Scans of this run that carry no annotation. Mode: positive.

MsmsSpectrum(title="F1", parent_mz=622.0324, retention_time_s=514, m_z=[225.0063, 242.9081, 247.9389, 332.9385, 523.6282, 549.8108, 554.1296, 605.2291, 619.4373, 622.0295], rel=[147, 143, 190, 205, 143, 157, 138, 147, 309, 999])

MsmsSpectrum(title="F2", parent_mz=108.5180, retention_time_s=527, m_z=[95.9997, 96.1078, 101.9990], rel=[999, 314, 400])

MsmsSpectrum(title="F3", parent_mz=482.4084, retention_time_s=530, m_z=[81.0716, 89.0583, 133.0876, 223.9596, 229.0841, 233.0822, 239.9219, 283.1756, 461.1877, 482.4086], rel=[123, 96, 244, 86, 89, 114, 83, 999, 83, 453])

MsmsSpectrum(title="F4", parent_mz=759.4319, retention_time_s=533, m_z=[367.2130, 481.2073, 500.2222, 519.2949, 520.2942, 558.3755, 580.0204, 637.1489, 696.2335, 759.4243], rel=[87, 185, 93, 125, 87, 95, 90, 82, 84, 999])

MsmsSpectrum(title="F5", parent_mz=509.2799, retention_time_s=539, m_z=[153.1826, 238.9607, 281.0814, 306.0799, 444.0964, 478.0968, 489.3103, 495.3471, 507.2958, 509.2772], rel=[94, 80, 106, 80, 74, 68, 128, 71, 80, 999])

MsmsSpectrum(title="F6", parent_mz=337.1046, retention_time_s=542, m_z=[83.0842, 106.9811, 256.0866, 258.8763, 262.1518, 288.8734, 299.3145, 316.9961, 326.9075, 337.1028], rel=[69, 53, 55, 63, 63, 75, 59, 75, 88, 999])

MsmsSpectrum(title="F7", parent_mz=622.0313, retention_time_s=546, m_z=[153.1313, 214.1699, 225.9294, 270.8298, 278.0643, 309.9532, 311.9505, 351.9741, 423.1139, 622.0281], rel=[76, 73, 73, 109, 65, 71, 114, 82, 82, 999])

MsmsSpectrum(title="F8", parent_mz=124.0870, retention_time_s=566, m_z=[123.0561, 123.0947, 124.0404, 124.0871], rel=[36, 128, 28, 999])

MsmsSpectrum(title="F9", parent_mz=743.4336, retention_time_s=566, m_z=[233.1200, 281.1779, 295.0681, 465.2153, 466.2128, 519.2974, 560.4382, 605.7679, 623.1432, 743.4357], rel=[50, 87, 50, 135, 50, 129, 50, 47, 45, 999])

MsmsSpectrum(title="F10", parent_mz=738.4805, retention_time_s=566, m_z=[207.1405, 208.1428, 281.1740, 282.1707, 335.2621, 519.2897, 541.3871, 542.3800, 559.4017, 560.4080], rel=[198, 126, 553, 149, 317, 141, 999, 183, 423, 130])

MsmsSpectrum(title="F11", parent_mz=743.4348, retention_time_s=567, m_z=[184.0825, 263.8412, 267.0111, 282.1104, 284.2586, 335.2650, 336.2565, 465.2221, 466.2094, 743.4402], rel=[83, 69, 90, 83, 71, 151, 114, 116, 166, 999])

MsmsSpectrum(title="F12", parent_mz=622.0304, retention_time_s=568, m_z=[420.2361, 451.2147, 466.2348, 492.2100, 493.2642, 537.2485, 538.2544, 565.2531, 566.2495, 622.0245], rel=[170, 440, 166, 186, 147, 226, 333, 166, 341, 999])

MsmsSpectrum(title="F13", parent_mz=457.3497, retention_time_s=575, m_z=[100.1133, 195.0659, 238.9128, 249.1684, 306.0907, 360.0395, 384.6562, 385.2382, 451.1206, 457.3508], rel=[120, 87, 87, 98, 135, 95, 106, 109, 98, 999])

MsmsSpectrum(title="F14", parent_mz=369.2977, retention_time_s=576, m_z=[187.1029, 220.9458, 243.9512, 261.1461, 262.9272, 276.8626, 300.8665, 333.2900, 362.1847, 369.2983], rel=[67, 81, 51, 113, 57, 65, 54, 78, 70, 999])

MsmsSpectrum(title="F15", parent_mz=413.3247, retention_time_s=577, m_z=[115.0369, 147.1143, 158.9425, 227.0589, 271.9780, 298.8865, 350.2943, 383.3755, 408.8409, 413.3250], rel=[60, 68, 87, 55, 58, 58, 58, 84, 68, 999])

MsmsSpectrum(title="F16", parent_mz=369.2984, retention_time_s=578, m_z=[90.9794, 160.0306, 177.0134, 185.1477, 218.8973, 257.2155, 325.8787, 338.3563, 348.0927, 369.2987], rel=[97, 128, 90, 111, 66, 69, 62, 101, 114, 999])

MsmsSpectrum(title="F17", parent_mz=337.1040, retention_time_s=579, m_z=[81.0691, 163.0002, 197.9633, 200.8757, 239.0035, 300.1030, 311.9093, 322.8789, 335.1044, 337.1038], rel=[77, 66, 94, 87, 94, 87, 73, 80, 87, 999])

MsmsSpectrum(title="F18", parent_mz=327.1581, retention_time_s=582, m_z=[139.0050, 228.0967, 239.0700, 241.0516, 261.8948, 271.0928, 285.0894, 285.1187, 306.1573, 327.1621], rel=[138, 153, 440, 268, 265, 190, 142, 265, 209, 999])

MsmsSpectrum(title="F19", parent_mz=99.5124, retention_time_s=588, m_z=[88.5251, 97.0104, 98.0069, 99.5112], rel=[209, 523, 285, 999])

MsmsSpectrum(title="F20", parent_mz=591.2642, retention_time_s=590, m_z=[429.2242, 445.2430, 472.2289, 473.2305, 474.2444, 487.2500, 488.2469, 531.2367, 532.2437, 591.2623], rel=[49, 60, 54, 100, 70, 160, 81, 149, 93, 999])

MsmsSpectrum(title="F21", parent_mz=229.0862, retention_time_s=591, m_z=[118.9682, 131.0484, 157.0602, 175.0354, 176.0270, 185.0609, 187.0690, 213.0571, 214.0601, 229.0888], rel=[68, 82, 59, 97, 68, 109, 63, 145, 63, 999])

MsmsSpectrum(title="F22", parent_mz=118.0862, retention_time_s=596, m_z=[116.9714, 117.0726, 117.9546, 117.9735, 118.0862], rel=[183, 69, 131, 115, 999])

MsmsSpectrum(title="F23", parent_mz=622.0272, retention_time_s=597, m_z=[148.0442, 245.9375, 249.9037, 274.9321, 352.9390, 444.8051, 459.5631, 540.0234, 583.0953, 622.0302], rel=[157, 188, 134, 125, 121, 112, 157, 166, 130, 999])

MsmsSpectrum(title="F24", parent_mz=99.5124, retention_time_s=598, m_z=[87.0082, 87.9814, 88.0012, 92.9225, 97.0103], rel=[333, 262, 151, 232, 999])

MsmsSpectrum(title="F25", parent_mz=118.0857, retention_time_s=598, m_z=[76.9326, 118.0877], rel=[43, 999])

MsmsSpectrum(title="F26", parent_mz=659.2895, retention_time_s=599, m_z=[269.0696, 320.1791, 338.0309, 483.2502, 609.2968, 609.6514, 620.2437, 639.3198, 655.3939, 659.2905], rel=[70, 73, 90, 93, 90, 75, 83, 128, 133, 999])

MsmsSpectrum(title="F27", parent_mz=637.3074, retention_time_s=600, m_z=[175.0147, 241.2219, 337.0215, 393.0925, 394.0945, 525.1719, 526.1876, 581.2443, 634.8207, 637.3073], rel=[97, 88, 392, 320, 144, 229, 110, 999, 91, 911])

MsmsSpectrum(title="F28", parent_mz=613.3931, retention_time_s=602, m_z=[112.0505, 169.0881, 183.1741, 241.2153, 242.2242, 373.1936, 427.3115, 592.1682, 593.2963, 613.3956], rel=[127, 160, 138, 552, 153, 124, 189, 138, 120, 999])

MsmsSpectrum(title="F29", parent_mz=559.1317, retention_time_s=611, m_z=[177.1026, 223.0686, 224.0667, 225.0486, 359.0450, 371.0924, 372.1013, 373.1024, 399.2831, 559.1326], rel=[51, 70, 124, 156, 56, 118, 76, 125, 62, 999])

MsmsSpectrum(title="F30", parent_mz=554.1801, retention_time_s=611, m_z=[223.0604, 225.0431, 297.0788, 299.0617, 300.0603, 355.0688, 356.0743, 371.1046, 372.1033, 373.0961], rel=[583, 482, 380, 384, 171, 549, 203, 999, 318, 158])

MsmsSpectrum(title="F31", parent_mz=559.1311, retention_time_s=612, m_z=[223.0633, 225.0495, 283.0494, 301.0583, 357.0681, 371.0999, 372.1031, 373.1023, 374.0986, 559.1308], rel=[73, 60, 35, 59, 70, 40, 67, 198, 68, 999])

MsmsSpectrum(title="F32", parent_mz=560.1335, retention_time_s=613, m_z=[90.9786, 242.8804, 285.0269, 291.8325, 299.0812, 301.0540, 373.0964, 463.1536, 518.6925, 560.1418], rel=[137, 141, 122, 129, 111, 133, 129, 126, 111, 999])

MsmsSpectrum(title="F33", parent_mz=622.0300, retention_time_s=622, m_z=[125.9901, 151.1058, 175.1354, 243.9324, 274.9380, 431.0910, 495.5023, 505.2130, 619.1476, 622.0275], rel=[95, 82, 88, 79, 91, 85, 85, 110, 91, 999])

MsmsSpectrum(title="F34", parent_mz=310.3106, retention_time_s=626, m_z=[83.0832, 97.1027, 100.0760, 135.1215, 142.1228, 178.1693, 268.3185, 275.2561, 293.2901, 310.3152], rel=[120, 111, 138, 109, 79, 84, 72, 104, 66, 999])

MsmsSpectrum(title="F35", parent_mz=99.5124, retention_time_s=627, m_z=[74.9323, 88.0071, 90.9495, 95.0113, 96.9899, 97.0104, 98.0078], rel=[112, 186, 117, 165, 106, 999, 313])

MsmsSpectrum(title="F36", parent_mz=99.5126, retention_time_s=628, m_z=[88.0036, 89.9511, 97.0102, 98.0091], rel=[344, 175, 999, 223])

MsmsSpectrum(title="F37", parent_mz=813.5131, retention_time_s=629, m_z=[245.1400, 259.2039, 262.2252, 333.2495, 519.2941, 520.2961, 535.2835, 536.2770, 612.4834, 813.5113], rel=[39, 46, 34, 37, 52, 41, 59, 33, 71, 999])

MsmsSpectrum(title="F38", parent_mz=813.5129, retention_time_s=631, m_z=[185.0432, 241.2179, 327.1626, 423.4531, 519.2915, 535.2855, 612.4698, 613.4660, 654.5067, 813.5119], rel=[89, 128, 68, 74, 87, 125, 189, 66, 68, 999])

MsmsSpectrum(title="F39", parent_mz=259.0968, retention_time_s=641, m_z=[171.0849, 189.0523, 205.0479, 213.0563, 217.0465, 227.0649, 229.0510, 243.0656, 244.0711, 259.0990], rel=[40, 101, 84, 42, 40, 126, 216, 50, 62, 999])

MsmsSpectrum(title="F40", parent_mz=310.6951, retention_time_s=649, m_z=[109.0673, 131.9805, 254.8664, 288.0567, 298.1877, 299.6831, 300.1808, 301.1947, 301.6984, 309.1277], rel=[677, 500, 822, 467, 564, 516, 580, 483, 596, 999])

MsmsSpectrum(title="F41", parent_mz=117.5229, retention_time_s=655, m_z=[87.1979, 99.5106, 112.9522], rel=[999, 964, 428])

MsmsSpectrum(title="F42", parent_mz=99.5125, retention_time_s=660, m_z=[74.9328, 85.9989, 88.0033, 89.0033, 97.0101, 98.0057], rel=[72, 159, 404, 108, 999, 234])

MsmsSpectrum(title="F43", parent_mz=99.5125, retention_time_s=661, m_z=[87.0040, 88.0049, 89.0019, 91.0115, 92.9449, 97.0095, 98.0069], rel=[182, 420, 452, 301, 135, 999, 238])

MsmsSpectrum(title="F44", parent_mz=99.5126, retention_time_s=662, m_z=[84.9449, 88.0035, 96.9880, 97.0105], rel=[239, 999, 195, 901])

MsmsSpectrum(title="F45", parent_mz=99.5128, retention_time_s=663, m_z=[74.9349, 78.9965, 88.0043, 93.0010, 97.0084, 98.0084], rel=[122, 208, 518, 180, 999, 388])

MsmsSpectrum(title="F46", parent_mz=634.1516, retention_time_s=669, m_z=[225.0432, 302.0666, 356.0658, 357.0603, 358.0632, 373.1005, 374.1041, 375.0881, 448.1207, 634.1487], rel=[112, 122, 69, 75, 71, 103, 88, 90, 69, 999])

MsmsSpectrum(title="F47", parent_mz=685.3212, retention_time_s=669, m_z=[451.2092, 524.2833, 536.2861, 551.2628, 611.2841, 612.2950, 613.2952, 639.2806, 642.3248, 685.3250], rel=[227, 144, 163, 238, 227, 362, 169, 332, 216, 999])

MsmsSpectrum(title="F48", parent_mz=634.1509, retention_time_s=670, m_z=[87.0441, 175.1391, 225.1127, 268.0074, 287.9920, 299.0598, 302.0792, 372.1062, 372.3770, 634.1457], rel=[207, 129, 125, 121, 134, 134, 142, 168, 129, 999])

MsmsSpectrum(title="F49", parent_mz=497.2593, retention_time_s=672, m_z=[143.0013, 174.9931, 181.0904, 189.0038, 225.0414, 239.0977, 332.1495, 335.1577, 335.2599, 336.1556], rel=[357, 402, 337, 487, 318, 357, 519, 999, 772, 824])

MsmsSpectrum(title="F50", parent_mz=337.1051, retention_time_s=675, m_z=[82.9486, 123.1199, 139.9847, 170.1584, 192.9050, 198.8877, 270.8733, 310.8445, 335.1557, 337.1048], rel=[59, 121, 65, 68, 68, 62, 62, 56, 80, 999])

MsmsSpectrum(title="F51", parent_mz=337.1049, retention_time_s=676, m_z=[119.0555, 191.0074, 236.1680, 273.8600, 290.9260, 293.8146, 296.3275, 319.2948, 334.9102, 337.1082], rel=[89, 82, 89, 86, 101, 119, 97, 86, 112, 999])

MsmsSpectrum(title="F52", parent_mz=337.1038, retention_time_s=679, m_z=[97.0963, 111.0816, 121.1032, 139.1153, 149.1297, 167.1450, 170.1507, 248.2445, 321.2962, 337.1039], rel=[109, 117, 82, 89, 70, 93, 89, 70, 74, 999])

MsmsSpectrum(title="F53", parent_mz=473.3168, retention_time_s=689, m_z=[239.0045, 249.0672, 305.1354, 361.1924, 362.1947, 363.7935, 417.2562, 418.2538, 471.3457, 473.3139], rel=[68, 233, 233, 999, 159, 75, 306, 68, 120, 625])

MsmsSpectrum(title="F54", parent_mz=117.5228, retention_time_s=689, m_z=[94.9434, 106.0136], rel=[718, 999])

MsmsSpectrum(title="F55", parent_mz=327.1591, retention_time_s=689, m_z=[183.0836, 228.8932, 233.8989, 241.0487, 261.8898, 271.0973, 279.9051, 280.9061, 325.3314, 327.1637], rel=[304, 267, 255, 193, 271, 485, 378, 214, 210, 999])

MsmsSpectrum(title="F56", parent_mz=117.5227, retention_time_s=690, m_z=[94.9456, 115.9651], rel=[377, 999])

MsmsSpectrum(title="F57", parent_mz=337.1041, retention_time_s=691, m_z=[133.9787, 178.9960, 198.1853, 218.8728, 271.8613, 295.1690, 301.2859, 326.9144, 335.2973, 337.1042], rel=[90, 135, 111, 90, 131, 151, 90, 90, 115, 999])

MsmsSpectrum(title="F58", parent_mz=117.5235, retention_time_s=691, m_z=[94.9463], rel=[999])

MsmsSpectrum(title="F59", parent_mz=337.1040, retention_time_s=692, m_z=[89.0601, 111.0805, 156.1354, 160.0432, 162.9052, 240.2268, 244.8267, 253.8623, 281.0778, 337.1037], rel=[97, 89, 113, 105, 109, 109, 109, 93, 133, 999])

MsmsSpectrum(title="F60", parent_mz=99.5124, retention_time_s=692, m_z=[88.0037, 92.9482, 97.0106], rel=[287, 74, 999])

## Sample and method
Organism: Citrus sinensis
Acquired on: maXis 4G
Preparation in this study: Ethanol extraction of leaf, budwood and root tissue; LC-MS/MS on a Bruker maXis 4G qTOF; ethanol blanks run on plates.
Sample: genotype: rootstock Swingle; health: Sick; material: Leaf; extract: ethanol; setting: orchard grove; disease rating: 3; strain: Hamlin scion
Project: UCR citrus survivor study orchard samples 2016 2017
